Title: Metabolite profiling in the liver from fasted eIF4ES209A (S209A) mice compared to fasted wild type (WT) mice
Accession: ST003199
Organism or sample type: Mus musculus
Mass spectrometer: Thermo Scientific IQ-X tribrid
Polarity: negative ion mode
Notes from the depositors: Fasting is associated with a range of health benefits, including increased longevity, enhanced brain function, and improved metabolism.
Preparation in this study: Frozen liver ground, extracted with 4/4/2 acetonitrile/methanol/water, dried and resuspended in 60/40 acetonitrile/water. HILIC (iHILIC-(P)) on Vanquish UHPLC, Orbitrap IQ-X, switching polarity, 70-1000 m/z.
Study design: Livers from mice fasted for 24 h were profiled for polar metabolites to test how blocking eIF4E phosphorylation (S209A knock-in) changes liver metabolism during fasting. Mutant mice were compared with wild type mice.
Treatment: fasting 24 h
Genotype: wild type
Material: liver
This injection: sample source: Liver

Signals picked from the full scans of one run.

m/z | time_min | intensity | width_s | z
218.103 | 3.29 | 2.0e6 | 16 | 1
103.040 | 3.32 | 2.0e7 | 7 | 1
104.043 | 3.32 | 1.3e6 | 15 | 1
103.040 | 3.37 | 2.5e7 | 12 | 1
89.024 | 3.42 | 1.4e6 | 5 | -
201.058 | 3.49 | 1.6e5 | 8 | 1
178.018 | 3.52 | 4.6e5 | 14 | 1
90.028 | 3.52 | 3.3e5 | 8 | -
103.040 | 3.54 | 3.6e6 | 6 | -
89.024 | 3.59 | 2.2e7 | 9 | 1
90.028 | 3.59 | 8.8e5 | 7 | -
187.042 | 3.59 | 3.8e5 | 9 | 1
181.051 | 3.59 | 2.3e5 | 12 | 1
197.031 | 3.64 | 2.9e5 | 11 | 1
160.061 | 3.69 | 3.5e5 | 9 | 1
89.024 | 3.72 | 6.9e6 | 8 | -
134.047 | 3.85 | 9.1e6 | 14 | 1
309.095 | 3.85 | 1.3e6 | 12 | 1
533.186 | 3.85 | 7.6e5 | 9 | 1
266.090 | 3.85 | 4.2e5 | 12 | 1
302.066 | 3.85 | 2.9e5 | 11 | 1
135.044 | 3.85 | 1.7e5 | 12 | 1
152.002 | 3.90 | 1.1e6 | 5 | -
152.002 | 3.95 | 2.3e6 | 8 | 1
119.035 | 3.98 | 1.5e6 | 9 | 1
112.052 | 4.00 | 3.8e5 | 9 | 1
91.040 | 4.03 | 7.7e5 | 5 | 1
160.061 | 4.08 | 2.8e6 | 8 | 1
91.040 | 4.08 | 1.6e6 | 8 | 1
89.024 | 4.08 | 1.5e6 | 11 | -
71.014 | 4.08 | 2.7e5 | 9 | 1
170.985 | 4.08 | 1.7e5 | 9 | 1
103.040 | 4.11 | 8.1e5 | 9 | -
91.022 | 4.11 | 3.4e5 | 50 | -
130.931 | 4.11 | 1.6e5 | 45 | -
274.112 | 4.13 | 3.2e5 | 11 | 1
326.125 | 4.16 | 4.2e5 | 11 | 1
404.131 | 4.16 | 1.7e5 | 8 | 1
74.025 | 4.18 | 4.5e5 | 12 | 1
116.035 | 4.23 | 2.2e6 | 9 | 1
279.039 | 4.23 | 5.4e5 | 9 | 1
103.040 | 4.23 | 4.6e5 | 9 | -
116.929 | 4.23 | 2.1e5 | 14 | -
286.068 | 4.23 | 1.9e5 | 11 | 1
243.062 | 4.26 | 7.8e6 | 11 | 1
111.020 | 4.26 | 5.8e6 | 11 | 1
487.132 | 4.26 | 6.9e5 | 9 | 1
74.025 | 4.26 | 6.3e5 | 6 | 1
292.140 | 4.26 | 3.1e5 | 12 | 1
200.056 | 4.26 | 2.9e5 | 9 | 1
454.150 | 4.26 | 2.0e5 | 12 | 1
155.010 | 4.29 | 1.9e5 | 9 | 1
129.019 | 4.31 | 2.2e6 | 9 | 1
191.020 | 4.31 | 2.1e6 | 9 | 1
103.015 | 4.34 | 3.7e5 | 9 | 1
369.061 | 4.39 | 4.1e5 | 11 | 1
124.991 | 4.44 | 6.9e6 | 12 | 1
164.072 | 4.47 | 4.1e6 | 8 | 1
135.031 | 4.47 | 3.4e6 | 9 | 1
94.981 | 4.47 | 3.1e5 | 105 | -
147.045 | 4.47 | 2.2e5 | 8 | 1
128.035 | 4.52 | 9.2e6 | 11 | -
144.030 | 4.54 | 2.0e5 | 9 | 1
193.072 | 4.57 | 1.5e6 | 9 | 1
196.073 | 4.65 | 7.2e5 | 8 | 1
119.035 | 4.65 | 3.7e5 | 9 | 1
217.083 | 4.67 | 3.4e5 | 9 | 1
189.040 | 4.70 | 1.2e6 | 9 | 1
146.046 | 4.73 | 1.1e6 | 6 | 1
89.024 | 4.73 | 5.1e5 | 8 | -
231.099 | 4.75 | 2.4e5 | 9 | 1
75.009 | 4.78 | 3.1e5 | 9 | 1
103.015 | 4.86 | 2.7e5 | 9 | -
201.113 | 4.86 | 1.9e5 | 14 | 1
187.072 | 4.88 | 3.9e6 | 11 | 1
357.089 | 4.88 | 2.7e6 | 12 | 1
178.041 | 4.88 | 1.8e5 | 12 | 2
130.087 | 4.96 | 6.4e6 | 9 | 1
80.917 | 4.96 | 7.7e5 | 6 | -
78.919 | 4.96 | 6.7e5 | 6 | -
266.999 | 4.96 | 1.7e5 | 8 | 1
222.765 | 4.99 | 2.3e5 | 8 | -
224.763 | 4.99 | 1.7e5 | 8 | -
270.946 | 5.01 | 2.9e5 | 6 | -
142.917 | 5.01 | 2.9e5 | 8 | -
272.944 | 5.01 | 2.8e5 | 6 | -
140.919 | 5.01 | 2.8e5 | 9 | -
80.917 | 5.04 | 1.0e6 | 6 | -
185.022 | 5.06 | 1.0e6 | 9 | 1
78.919 | 5.06 | 7.4e5 | 8 | -
116.072 | 5.09 | 1.4e6 | 9 | 1
155.046 | 5.11 | 2.1e6 | 9 | 1
178.072 | 5.11 | 5.9e5 | 9 | 1
267.073 | 5.14 | 5.9e6 | 9 | 1
135.031 | 5.16 | 2.3e5 | 9 | 1
535.155 | 5.16 | 1.7e5 | 8 | 1
342.567 | 5.19 | 5.6e5 | 8 | 2
130.087 | 5.22 | 3.8e6 | 11 | 1
686.142 | 5.22 | 1.1e6 | 9 | 1
151.026 | 5.29 | 6.5e6 | 11 | 1
216.099 | 5.29 | 4.7e5 | 11 | 1
148.044 | 5.35 | 8.1e5 | 9 | 1
163.061 | 5.40 | 1.4e6 | 9 | 1
152.996 | 5.40 | 4.2e5 | 14 | 1
165.019 | 5.45 | 2.4e5 | 36 | 1
173.057 | 5.47 | 8.0e5 | 8 | 1
171.066 | 5.47 | 3.5e5 | 12 | 1
203.082 | 5.53 | 1.3e6 | 9 | 1
96.970 | 5.55 | 4.2e5 | 6 | -
177.040 | 5.58 | 2.4e5 | 11 | 1
175.072 | 5.58 | 2.4e5 | 11 | 1
96.970 | 5.63 | 1.1e6 | 6 | -
179.056 | 5.63 | 1.0e6 | 8 | 1
134.895 | 5.63 | 9.2e5 | 6 | -
129.020 | 5.63 | 5.8e5 | 6 | -
132.868 | 5.66 | 4.1e5 | 26 | -
134.865 | 5.66 | 4.1e5 | 26 | -
136.892 | 5.66 | 3.1e5 | 29 | -
134.895 | 5.68 | 8.8e5 | 14 | -
129.019 | 5.68 | 7.7e5 | 14 | -
243.062 | 5.68 | 2.9e5 | 11 | 1
149.045 | 5.68 | 1.9e5 | 9 | 1
169.834 | 5.68 | 1.7e5 | 22 | -
187.098 | 5.71 | 3.9e5 | 8 | 1
102.056 | 5.71 | 2.3e5 | 9 | -
216.099 | 5.73 | 4.7e5 | 9 | 1
135.030 | 5.76 | 1.9e6 | 9 | 1
173.009 | 5.79 | 3.3e6 | 11 | 1
96.970 | 5.79 | 1.5e6 | 12 | 1
256.059 | 5.79 | 7.1e5 | 19 | 1
145.014 | 5.79 | 2.6e5 | 14 | 1
226.039 | 5.79 | 2.0e5 | 9 | 1
322.046 | 5.81 | 1.3e6 | 8 | 1
279.040 | 5.81 | 8.1e5 | 8 | 1
312.999 | 5.81 | 8.0e5 | 8 | 1
163.025 | 5.81 | 4.7e5 | 8 | 1
88.040 | 5.81 | 3.2e5 | 5 | -
142.999 | 5.81 | 3.0e5 | 15 | 1
246.057 | 5.81 | 2.8e5 | 22 | 1
226.996 | 5.84 | 1.8e6 | 22 | 1
99.009 | 5.84 | 3.7e5 | 22 | 1
208.986 | 5.84 | 3.1e5 | 26 | 1
103.004 | 5.84 | 3.0e5 | 8 | 1
111.009 | 5.84 | 1.9e5 | 25 | 1
131.046 | 5.86 | 1.7e6 | 6 | 1
96.970 | 5.86 | 1.7e6 | 9 | 1
88.040 | 5.86 | 1.7e6 | 8 | 1
134.895 | 5.86 | 7.4e5 | 6 | -
167.023 | 5.86 | 4.1e5 | 6 | -
80.965 | 5.86 | 2.2e5 | 8 | -
110.976 | 5.86 | 1.7e5 | 8 | -
129.019 | 5.89 | 1.2e6 | 6 | 1
220.083 | 5.89 | 2.6e5 | 8 | 1
217.108 | 5.89 | 2.5e5 | 8 | 1
187.038 | 5.91 | 4.9e5 | 9 | 1
116.072 | 5.94 | 2.9e6 | 9 | 1
129.019 | 5.94 | 1.2e6 | 8 | 1
134.895 | 5.94 | 6.8e5 | 9 | -
151.061 | 5.97 | 6.2e5 | 9 | 1
283.068 | 6.02 | 1.5e6 | 9 | 1
165.040 | 6.02 | 8.9e5 | 8 | 1
166.054 | 6.02 | 5.3e5 | 60 | 1
114.056 | 6.07 | 7.7e5 | 5 | -
89.024 | 6.07 | 4.3e5 | 36 | -
135.030 | 6.12 | 7.6e6 | 9 | 1
136.033 | 6.12 | 3.5e5 | 9 | -
75.009 | 6.12 | 3.4e5 | 9 | 1
279.053 | 6.12 | 3.3e5 | 8 | 1
114.056 | 6.15 | 2.1e6 | 9 | 1
282.084 | 6.22 | 7.3e5 | 9 | 1
165.040 | 6.22 | 5.8e5 | 9 | 1
91.022 | 6.25 | 2.9e5 | 62 | -
167.021 | 6.28 | 5.0e6 | 9 | 1
335.049 | 6.28 | 9.7e5 | 9 | 1
230.103 | 6.28 | 1.7e5 | 9 | 1
180.067 | 6.35 | 1.3e6 | 9 | 1
288.145 | 6.35 | 5.7e5 | 8 | 1
145.051 | 6.35 | 5.3e5 | 8 | 1
191.020 | 6.35 | 3.4e5 | 20 | 1
784.150 | 6.38 | 1.4e6 | 9 | 1
330.131 | 6.38 | 1.1e6 | 8 | 1
391.571 | 6.38 | 2.9e5 | 9 | 2
348.087 | 6.41 | 1.7e5 | 9 | 1
305.045 | 6.41 | 1.6e5 | 12 | 1
245.043 | 6.43 | 2.4e6 | 8 | 1
157.037 | 6.43 | 1.0e6 | 9 | 1
147.030 | 6.46 | 3.9e5 | 22 | -
94.981 | 6.46 | 2.3e5 | 40 | -
173.082 | 6.46 | 2.0e5 | 8 | 1
101.024 | 6.53 | 1.5e6 | 11 | 1
222.098 | 6.53 | 6.1e5 | 9 | 1
73.029 | 6.53 | 2.1e5 | 9 | 1
262.130 | 6.53 | 1.9e5 | 6 | 1
203.104 | 6.53 | 1.9e5 | 9 | 1
146.082 | 6.53 | 1.7e5 | 9 | 1
195.051 | 6.61 | 2.5e7 | 12 | 1
391.109 | 6.61 | 6.0e5 | 7 | 1
177.040 | 6.61 | 5.3e5 | 10 | 1
165.034 | 6.61 | 3.6e5 | 9 | 1
89.024 | 6.61 | 3.1e5 | 6 | -
75.009 | 6.61 | 1.7e5 | 7 | -
102.056 | 6.68 | 1.2e6 | 9 | 1
165.019 | 6.71 | 4.4e5 | 20 | 1
102.056 | 6.76 | 6.9e5 | 8 | -
376.136 | 6.79 | 2.0e5 | 8 | 1
280.104 | 6.79 | 1.9e5 | 9 | 1
250.093 | 6.79 | 1.7e5 | 8 | 1
348.087 | 6.84 | 1.1e6 | 8 | 1
308.099 | 6.84 | 2.6e5 | 9 | 1
347.103 | 6.84 | 1.7e5 | 9 | 1
165.040 | 6.86 | 7.3e5 | 9 | 1
320.092 | 6.86 | 2.2e5 | 8 | 1
123.902 | 6.89 | 3.1e5 | 14 | 1
115.004 | 6.89 | 2.4e5 | 5 | -
147.030 | 6.92 | 5.3e5 | 17 | 1
191.020 | 6.92 | 3.2e5 | 15 | 1
371.083 | 6.92 | 1.8e5 | 9 | 1
129.019 | 6.94 | 4.4e5 | 18 | 1
175.025 | 6.97 | 1.1e7 | 12 | 1
115.004 | 6.97 | 8.7e5 | 12 | 1
87.009 | 6.97 | 2.6e5 | 12 | 1
113.024 | 6.97 | 2.5e5 | 15 | -
174.017 | 6.99 | 4.8e5 | 17 | -
383.114 | 6.99 | 3.3e5 | 9 | 1
300.039 | 7.04 | 4.5e5 | 10 | 1
124.009 | 7.07 | 4.7e5 | 13 | -
118.051 | 7.07 | 3.3e5 | 10 | 1
124.013 | 7.07 | 2.7e5 | 12 | -
125.007 | 7.07 | 2.4e5 | 12 | 1
124.002 | 7.07 | 1.6e5 | 9 | -
249.022 | 7.09 | 4.2e6 | 12 | 1
499.051 | 7.09 | 1.8e6 | 10 | 1
749.080 | 7.09 | 8.6e5 | 9 | 1
624.066 | 7.09 | 7.6e5 | 9 | 1
874.095 | 7.09 | 6.5e5 | 9 | 1
124.007 | 7.12 | 3.4e7 | 12 | 1
288.120 | 7.12 | 1.8e6 | 9 | 1
572.080 | 7.12 | 1.5e6 | 9 | 1
79.957 | 7.12 | 1.2e6 | 10 | -
125.011 | 7.12 | 7.9e5 | 13 | -
413.135 | 7.12 | 6.1e5 | 9 | 1
143.556 | 7.12 | 2.0e5 | 7 | -
112.988 | 7.24 | 1.9e5 | 9 | 1
94.981 | 7.29 | 3.6e5 | 14 | -
195.051 | 7.32 | 1.2e7 | 11 | 1
88.040 | 7.32 | 8.9e5 | 5 | -
129.019 | 7.32 | 4.8e5 | 20 | 1
113.024 | 7.32 | 4.6e5 | 14 | 1
159.030 | 7.32 | 2.4e5 | 9 | 1
179.056 | 7.32 | 2.0e5 | 12 | 1
143.035 | 7.32 | 1.7e5 | 14 | 1
98.007 | 7.34 | 2.7e5 | 5 | 1
147.030 | 7.37 | 6.1e5 | 33 | -
101.024 | 7.37 | 4.4e5 | 31 | 1
89.024 | 7.37 | 3.5e5 | 90 | 1
432.129 | 7.37 | 2.3e5 | 12 | 1
88.040 | 7.39 | 5.8e6 | 6 | 1
125.018 | 7.39 | 4.5e6 | 6 | 1
307.115 | 7.39 | 1.2e6 | 9 | 1
98.007 | 7.39 | 7.8e5 | 7 | 1
228.081 | 7.39 | 7.1e5 | 9 | 1
187.072 | 7.39 | 3.0e5 | 9 | 1
169.008 | 7.39 | 2.0e5 | 11 | 1
457.170 | 7.39 | 2.0e5 | 7 | 1
270.065 | 7.39 | 1.9e5 | 7 | 1
130.062 | 7.42 | 4.5e5 | 8 | 1
246.098 | 7.42 | 4.5e5 | 8 | 1
242.080 | 7.42 | 1.9e5 | 8 | 1
171.006 | 7.44 | 2.4e6 | 9 | 1
154.062 | 7.44 | 6.8e5 | 16 | 1
318.096 | 7.44 | 6.4e5 | 10 | 1
256.096 | 7.44 | 3.4e5 | 9 | 1
197.022 | 7.44 | 2.7e5 | 9 | 1
387.165 | 7.44 | 1.6e5 | 8 | 1
88.041 | 7.47 | 2.4e6 | 5 | -
116.035 | 7.47 | 3.0e5 | 10 | 1
236.078 | 7.49 | 2.7e5 | 10 | 1
543.163 | 7.49 | 1.9e5 | 7 | 1
202.072 | 7.52 | 5.2e5 | 9 | 1
108.012 | 7.52 | 4.3e5 | 7 | 1
249.055 | 7.52 | 1.8e5 | 9 | 1
664.117 | 7.54 | 1.3e6 | 7 | 1
860.195 | 7.54 | 7.0e5 | 7 | 1
191.020 | 7.54 | 3.3e5 | 25 | 1
91.022 | 7.54 | 2.8e5 | 24 | -
951.184 | 7.54 | 1.8e5 | 6 | 1
286.060 | 7.57 | 3.5e7 | 10 | 1
166.018 | 7.57 | 4.6e6 | 10 | 1
573.127 | 7.57 | 3.0e6 | 7 | 1
920.190 | 7.57 | 3.6e5 | 7 | 1
331.555 | 7.57 | 2.6e5 | 7 | 2
633.123 | 7.61 | 2.0e6 | 9 | 1
980.186 | 7.61 | 1.8e5 | 9 | 1
346.055 | 7.64 | 2.1e7 | 9 | 1
693.119 | 7.64 | 2.3e6 | 7 | 1
145.062 | 7.66 | 1.5e7 | 9 | 1
127.051 | 7.66 | 1.4e6 | 9 | 1
324.094 | 7.66 | 5.1e5 | 9 | 1
593.144 | 7.66 | 4.8e5 | 7 | 1
131.046 | 7.66 | 2.3e5 | 9 | 1
99.045 | 7.66 | 2.2e5 | 4 | 1
306.076 | 7.69 | 1.8e7 | 9 | 1
161.045 | 7.69 | 2.6e6 | 9 | 1
653.139 | 7.69 | 1.9e6 | 7 | 1
134.047 | 7.69 | 2.1e5 | 48 | 1
152.535 | 7.71 | 1.0e6 | 9 | 2
272.089 | 7.71 | 1.9e5 | 9 | 1
110.985 | 7.74 | 2.3e6 | 9 | 1
78.959 | 7.74 | 1.5e6 | 7 | -
145.051 | 7.74 | 3.6e5 | 7 | -
969.185 | 7.76 | 2.2e5 | 7 | 1
188.056 | 7.78 | 8.8e6 | 9 | 1
128.035 | 7.78 | 1.4e6 | 10 | 1
170.046 | 7.78 | 5.2e5 | 9 | 1
144.067 | 7.78 | 1.8e5 | 9 | -
146.046 | 7.81 | 7.6e6 | 11 | 1
662.102 | 7.81 | 2.2e6 | 9 | 1
540.054 | 7.81 | 1.8e6 | 9 | 1
102.056 | 7.81 | 6.2e5 | 11 | 1
264.041 | 7.81 | 5.5e5 | 9 | 1
809.155 | 7.81 | 2.2e5 | 8 | 1
121.041 | 7.86 | 6.9e5 | 28 | 1
74.025 | 7.91 | 1.0e6 | 5 | 1
193.035 | 7.91 | 5.8e5 | 12 | 1
103.004 | 7.91 | 2.5e5 | 12 | 1
195.051 | 7.94 | 1.2e6 | 11 | 1
104.035 | 7.94 | 7.2e5 | 8 | 1
132.030 | 7.94 | 6.6e5 | 9 | -
165.019 | 7.94 | 3.5e5 | 23 | 1
450.173 | 7.94 | 2.3e5 | 6 | 1
175.025 | 7.94 | 2.0e5 | 9 | 1
298.024 | 7.94 | 1.8e5 | 8 | 1
254.982 | 7.96 | 6.5e5 | 11 | 1
220.065 | 7.96 | 3.3e5 | 8 | 1
147.030 | 7.99 | 6.6e5 | 12 | 1
205.072 | 7.99 | 4.8e5 | 8 | 1
468.130 | 7.99 | 3.9e5 | 9 | 1
132.030 | 8.01 | 4.3e6 | 8 | 1
74.025 | 8.01 | 1.7e6 | 11 | 1
115.004 | 8.01 | 1.7e5 | 9 | -
214.049 | 8.04 | 1.3e6 | 9 | 1
174.041 | 8.04 | 9.8e5 | 9 | 1
160.062 | 8.04 | 6.9e5 | 8 | 1
273.038 | 8.09 | 1.2e6 | 9 | 1
96.970 | 8.09 | 9.4e5 | 6 | -
382.551 | 8.09 | 8.5e5 | 9 | 2
766.108 | 8.09 | 8.0e5 | 11 | 1
244.059 | 8.12 | 2.8e5 | 9 | 1
182.059 | 8.12 | 2.7e5 | 9 | 1
96.970 | 8.14 | 9.8e5 | 11 | -
224.023 | 8.14 | 9.4e5 | 9 | 1
131.035 | 8.14 | 1.9e5 | 8 | -
218.067 | 8.17 | 1.1e6 | 8 | 1
357.104 | 8.17 | 3.5e5 | 8 | 1
156.030 | 8.19 | 2.6e6 | 8 | 1
112.040 | 8.19 | 3.5e5 | 9 | 1
161.046 | 8.22 | 2.5e6 | 9 | 1
101.024 | 8.22 | 3.9e5 | 37 | -
143.035 | 8.22 | 3.5e5 | 9 | 1
99.045 | 8.22 | 2.6e5 | 8 | 1
390.081 | 8.22 | 1.9e5 | 6 | -
78.959 | 8.25 | 5.9e5 | 14 | -
171.006 | 8.27 | 9.3e6 | 9 | 1
270.932 | 8.27 | 2.2e5 | 9 | 1
343.020 | 8.30 | 3.1e6 | 8 | 1
78.959 | 8.30 | 7.9e5 | 8 | -
495.042 | 8.35 | 8.9e5 | 8 | 1
73.029 | 8.35 | 8.8e5 | 6 | 1
468.129 | 8.35 | 2.7e5 | 9 | 1
401.026 | 8.35 | 1.8e5 | 8 | 1
117.019 | 8.37 | 9.3e6 | 8 | 1
229.012 | 8.37 | 8.9e5 | 9 | 1
99.009 | 8.37 | 3.3e5 | 9 | 1
103.004 | 8.37 | 2.3e5 | 9 | 1
553.048 | 8.37 | 2.2e5 | 8 | 1
323.029 | 8.40 | 3.9e6 | 9 | 1
73.029 | 8.40 | 7.1e5 | 6 | 1
647.065 | 8.40 | 5.3e5 | 8 | 1
147.030 | 8.43 | 3.2e6 | 9 | 1
129.019 | 8.43 | 8.8e5 | 9 | 1
487.100 | 8.45 | 3.4e5 | 8 | 1
428.027 | 8.45 | 2.3e5 | 8 | 1
606.074 | 8.53 | 4.3e6 | 9 | 1
302.534 | 8.53 | 4.4e5 | 9 | 2
210.008 | 8.53 | 1.9e5 | 8 | 1
124.007 | 8.53 | 1.6e5 | 9 | -
91.022 | 8.58 | 3.0e5 | 59 | 1
298.070 | 8.61 | 2.1e6 | 6 | 1
135.030 | 8.61 | 4.1e5 | 9 | 1
179.056 | 8.63 | 5.5e5 | 9 | 1
78.959 | 8.66 | 1.7e6 | 6 | -
234.062 | 8.66 | 2.6e5 | 8 | 1
140.012 | 8.69 | 5.2e5 | 11 | 1
495.101 | 8.69 | 1.9e5 | 9 | 2
347.040 | 8.71 | 1.3e6 | 9 | 1
445.017 | 8.71 | 4.5e5 | 8 | 1
237.989 | 8.71 | 1.7e5 | 8 | -
96.970 | 8.74 | 8.4e6 | 14 | 1
194.946 | 8.74 | 4.9e6 | 9 | 1
176.936 | 8.74 | 3.1e6 | 9 | 1
